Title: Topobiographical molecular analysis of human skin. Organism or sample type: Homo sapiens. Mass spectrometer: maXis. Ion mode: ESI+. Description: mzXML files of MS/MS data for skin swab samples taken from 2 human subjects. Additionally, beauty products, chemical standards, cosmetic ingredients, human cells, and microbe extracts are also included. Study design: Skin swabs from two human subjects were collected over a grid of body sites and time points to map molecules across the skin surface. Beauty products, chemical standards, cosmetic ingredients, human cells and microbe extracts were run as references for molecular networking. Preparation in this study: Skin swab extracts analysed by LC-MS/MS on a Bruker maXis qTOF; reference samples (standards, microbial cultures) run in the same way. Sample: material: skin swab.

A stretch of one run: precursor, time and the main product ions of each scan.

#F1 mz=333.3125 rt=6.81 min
105.0338 | 0.23
127.1461 | 0.06
133.0859 | 0.11
148.8820 | 0.06
149.0590 | 1.00
150.0621 | 0.14
151.0961 | 0.60
151.1198 | 0.08
152.1015 | 0.12
156.1420 | 0.06
201.0639 | 0.06
261.0706 | 0.07
272.1794 | 0.07
297.6964 | 0.06

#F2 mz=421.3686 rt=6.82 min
127.1454 | 0.15
133.0858 | 0.58
141.1645 | 0.15
151.0958 | 0.16
171.1077 | 0.11
177.1101 | 0.42
195.1267 | 0.16
221.1411 | 0.13
239.1505 | 1.00
240.1523 | 0.26
259.0026 | 0.10
271.2611 | 0.11
355.2222 | 0.10
419.3434 | 0.10

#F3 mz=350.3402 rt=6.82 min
113.1323 | 0.04
133.0864 | 0.12
151.0966 | 1.00
152.0997 | 0.10
183.2108 | 0.06
333.2990 | 0.26
334.3043 | 0.05

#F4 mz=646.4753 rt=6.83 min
94.0652 | 0.07
98.0948 | 0.06
120.0810 | 0.08
126.0910 | 0.14
138.0910 | 0.14
337.1053 | 0.15
448.3749 | 0.08
466.3874 | 1.00
467.3901 | 0.36
468.3956 | 0.10
484.3981 | 0.20
485.4011 | 0.17
628.4414 | 0.23
629.4424 | 0.13

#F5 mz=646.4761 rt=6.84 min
94.0653 | 0.19
138.0921 | 0.15
143.0856 | 0.09
337.1016 | 0.09
448.3808 | 0.08
466.3900 | 1.00
467.3917 | 0.27
484.3952 | 0.46
485.3972 | 0.18
486.4089 | 0.07
628.4425 | 0.23
629.4417 | 0.11
629.4951 | 0.12
630.4384 | 0.10

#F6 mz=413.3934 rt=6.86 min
107.0874 | 0.16
117.0701 | 0.18
131.0842 | 0.22
145.0990 | 0.17
159.1142 | 0.15
177.1219 | 0.20
201.1646 | 0.22
213.1652 | 0.19
215.1808 | 0.16
227.1735 | 0.20
247.2456 | 0.17
395.3664 | 1.00
411.2372 | 0.36
411.3663 | 0.19

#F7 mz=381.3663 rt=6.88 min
117.0712 | 0.87
119.0840 | 0.38
120.0646 | 0.30
133.1008 | 0.31
145.1014 | 1.00
147.1177 | 0.72
159.1213 | 0.53
161.1398 | 0.34
197.1273 | 0.42
201.1687 | 0.45
213.1630 | 0.38
255.2165 | 0.32
261.2581 | 0.44
287.2740 | 0.31

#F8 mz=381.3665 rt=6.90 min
95.0841 | 0.61
108.0877 | 0.43
131.0850 | 0.69
133.0863 | 0.54
133.1002 | 1.00
147.1183 | 0.70
159.1152 | 0.63
161.1354 | 0.52
173.1306 | 0.46
195.1194 | 0.34
221.1438 | 0.34
227.1768 | 0.38
241.1949 | 0.70
297.2501 | 0.36

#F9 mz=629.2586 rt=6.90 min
139.1181 | 0.54
148.1189 | 0.40
163.0749 | 0.88
171.1138 | 0.42
184.1183 | 0.40
199.1178 | 0.40
227.1251 | 0.42
261.1072 | 1.00
287.1908 | 0.42
311.2626 | 0.72
317.2000 | 0.49
337.1071 | 0.58
338.1138 | 0.67
350.1740 | 0.40

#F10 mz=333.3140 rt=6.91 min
91.0552 | 0.06
105.0327 | 0.28
107.0834 | 0.06
127.1506 | 0.06
133.0866 | 0.09
149.0592 | 1.00
149.1555 | 0.05
150.0638 | 0.13
151.0946 | 0.34
152.0968 | 0.05
153.0987 | 0.05
208.1422 | 0.06
209.1239 | 0.05
331.2221 | 0.06

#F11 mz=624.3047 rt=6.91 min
105.0333 | 0.47
120.0907 | 0.06
163.0753 | 1.00
164.0771 | 0.22
177.1364 | 0.06
179.1053 | 0.06
221.1165 | 0.21
311.2518 | 0.08
337.1005 | 0.08
369.1324 | 0.18
427.1718 | 0.07
435.3217 | 0.07
437.2496 | 0.07
437.2953 | 0.06

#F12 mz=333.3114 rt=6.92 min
90.0619 | 0.05
105.0337 | 0.41
106.0370 | 0.05
119.0841 | 0.07
137.1343 | 0.05
148.9719 | 0.06
149.0599 | 1.00
150.0638 | 0.13
151.0963 | 0.35
152.1024 | 0.10
207.1767 | 0.05
225.1116 | 0.06
269.0398 | 0.07
303.7059 | 0.05

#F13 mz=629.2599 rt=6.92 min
105.0344 | 0.61
133.0809 | 0.84
141.1139 | 0.53
163.0752 | 0.51
173.1005 | 0.51
177.1126 | 0.51
309.1903 | 0.53
312.2577 | 0.57
337.1036 | 0.94
338.1034 | 0.61
339.1124 | 0.80
415.2456 | 0.71
437.3454 | 0.57
446.3642 | 1.00

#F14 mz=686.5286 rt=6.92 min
133.0840 | 0.07
143.0882 | 0.05
221.1339 | 0.08
227.1327 | 0.06
253.1170 | 0.05
255.2321 | 1.00
256.2352 | 0.21
327.1953 | 0.05
365.1333 | 0.09
387.3008 | 0.06
447.2678 | 0.06
669.4714 | 0.28
670.4802 | 0.09
671.4850 | 0.07

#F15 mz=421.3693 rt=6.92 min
133.0861 | 0.26
151.0955 | 0.12
165.1323 | 0.08
177.1130 | 0.14
195.1261 | 0.08
205.1243 | 0.08
217.1909 | 0.07
227.2376 | 0.08
239.1488 | 1.00
248.1752 | 0.07
277.1684 | 0.08
287.2010 | 0.08
373.3024 | 0.07
397.1743 | 0.07

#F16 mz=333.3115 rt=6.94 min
105.0322 | 0.50
107.0690 | 0.08
116.9652 | 0.07
133.0857 | 0.15
149.0600 | 1.00
150.0634 | 0.20
151.0965 | 0.38
152.1001 | 0.04
152.9832 | 0.07
195.0261 | 0.07
227.1777 | 0.08
243.0682 | 0.07
303.0341 | 0.08
331.2067 | 0.11

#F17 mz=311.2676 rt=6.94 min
107.0875 | 0.84
121.1039 | 0.80
123.1163 | 0.88
149.0229 | 0.80
157.1200 | 0.84
185.1504 | 0.80
210.1291 | 0.92
251.1975 | 0.80
308.8976 | 1.00
309.1431 | 0.76
309.1967 | 0.88

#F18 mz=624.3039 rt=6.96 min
105.0329 | 0.41
106.0382 | 0.04
163.0755 | 1.00
164.0783 | 0.11
165.0842 | 0.05
221.1170 | 0.16
239.1290 | 0.04
255.2307 | 0.03
337.0999 | 0.05
369.1358 | 0.11
370.1336 | 0.04
427.1749 | 0.08

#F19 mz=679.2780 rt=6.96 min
95.0487 | 0.05
98.0231 | 0.05
146.0909 | 0.05
184.0742 | 0.04
232.1319 | 0.05
239.0890 | 0.05
337.1045 | 0.51
338.1056 | 0.10
361.2396 | 0.05
365.1371 | 1.00
366.1368 | 0.31
379.2481 | 0.05
443.1315 | 0.04
677.4600 | 0.06

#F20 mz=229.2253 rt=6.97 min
101.0601 | 0.38
103.0753 | 1.00
104.0774 | 0.27
111.1141 | 0.26
117.0901 | 0.75
121.1020 | 0.28
125.0968 | 0.44
131.1046 | 0.44
135.1179 | 0.27
139.1115 | 0.34
145.1234 | 0.40
159.1393 | 0.37
191.1787 | 0.54
209.1504 | 0.25

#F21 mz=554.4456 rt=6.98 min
113.9763 | 0.05
133.0844 | 0.11
177.1088 | 0.06
255.2313 | 1.00
256.2331 | 0.21
257.2331 | 0.05
282.1262 | 0.10
337.0945 | 0.04
371.2310 | 0.06
510.3327 | 0.04
537.4000 | 0.32
538.4065 | 0.12
539.4009 | 0.05
546.3524 | 0.04

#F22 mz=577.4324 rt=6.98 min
97.0257 | 0.08
193.1105 | 0.11
267.1656 | 0.23
269.2466 | 0.10
285.1713 | 0.31
303.1837 | 0.21
397.3459 | 1.00
398.3498 | 0.15
399.3574 | 0.10
495.3709 | 0.33
496.3774 | 0.10
513.3813 | 0.23
531.3917 | 0.09
575.4143 | 0.86

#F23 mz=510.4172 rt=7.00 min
105.0720 | 0.11
113.1352 | 0.06
133.0874 | 0.12
187.1496 | 0.06
239.1535 | 0.11
255.2310 | 1.00
256.2346 | 0.26
279.2344 | 0.06
327.2007 | 0.17
360.2200 | 0.06
475.3548 | 0.07
489.0241 | 0.07
493.3786 | 0.15
494.3782 | 0.20

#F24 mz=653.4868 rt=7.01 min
133.0842 | 0.09
173.0979 | 0.06
177.1126 | 0.08
311.2616 | 0.05
337.1059 | 1.00
338.1084 | 0.39
339.1062 | 0.07
365.1346 | 0.20
366.1462 | 0.05
430.0539 | 0.04
634.4161 | 0.05
644.9420 | 0.07
650.4293 | 0.04
651.4244 | 0.07

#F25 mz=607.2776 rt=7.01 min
102.0658 | 0.07
105.0340 | 0.52
155.0806 | 0.06
163.0755 | 1.00
164.0771 | 0.12
199.1683 | 0.06
221.1184 | 0.16
222.1204 | 0.15
255.2281 | 0.06
286.6857 | 0.06
350.2783 | 0.07
366.1535 | 0.09
445.3746 | 0.07
601.9292 | 0.06

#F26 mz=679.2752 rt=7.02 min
175.0942 | 0.06
323.9486 | 0.07
337.1039 | 0.67
338.1074 | 0.19
349.1294 | 0.07
365.1358 | 1.00
366.1407 | 0.38
367.1450 | 0.10
367.2424 | 0.07
399.2295 | 0.07
471.3491 | 0.06
676.4995 | 0.08
677.4097 | 0.08
677.4236 | 0.07

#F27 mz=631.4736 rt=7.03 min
261.1090 | 0.29
262.1119 | 0.06
287.0896 | 0.03
337.1077 | 0.14
409.1263 | 0.28
410.1264 | 0.11
411.1338 | 0.03
450.3849 | 0.03
507.1976 | 0.08
508.2027 | 0.06
629.2346 | 1.00

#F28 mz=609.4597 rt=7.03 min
111.0701 | 0.10
124.0845 | 0.10
133.0878 | 0.15
163.0750 | 0.74
221.1201 | 0.15
330.2378 | 0.10
369.1377 | 0.17
377.2133 | 0.11
395.3678 | 1.00
396.3718 | 0.39
411.3596 | 0.17
412.3603 | 0.12
413.3760 | 0.10
600.9224 | 0.22

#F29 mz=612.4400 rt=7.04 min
133.0859 | 0.18
159.1187 | 0.13
163.1480 | 0.12
393.8135 | 0.13
395.3680 | 0.95
396.3727 | 0.31
427.3098 | 0.12
600.9196 | 0.23
601.4227 | 0.12
603.4047 | 0.12
609.4395 | 1.00
609.9376 | 0.81
610.4349 | 0.53
610.9363 | 0.20

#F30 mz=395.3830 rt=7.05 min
105.0693 | 0.34
117.0711 | 0.46
119.0860 | 0.45
133.1020 | 0.57
145.1010 | 0.94
147.1162 | 0.55
159.1161 | 0.88
173.1315 | 0.35
195.1220 | 1.00
201.1622 | 0.36
255.2106 | 0.44
275.2742 | 0.53
301.2896 | 0.35
377.3268 | 0.57
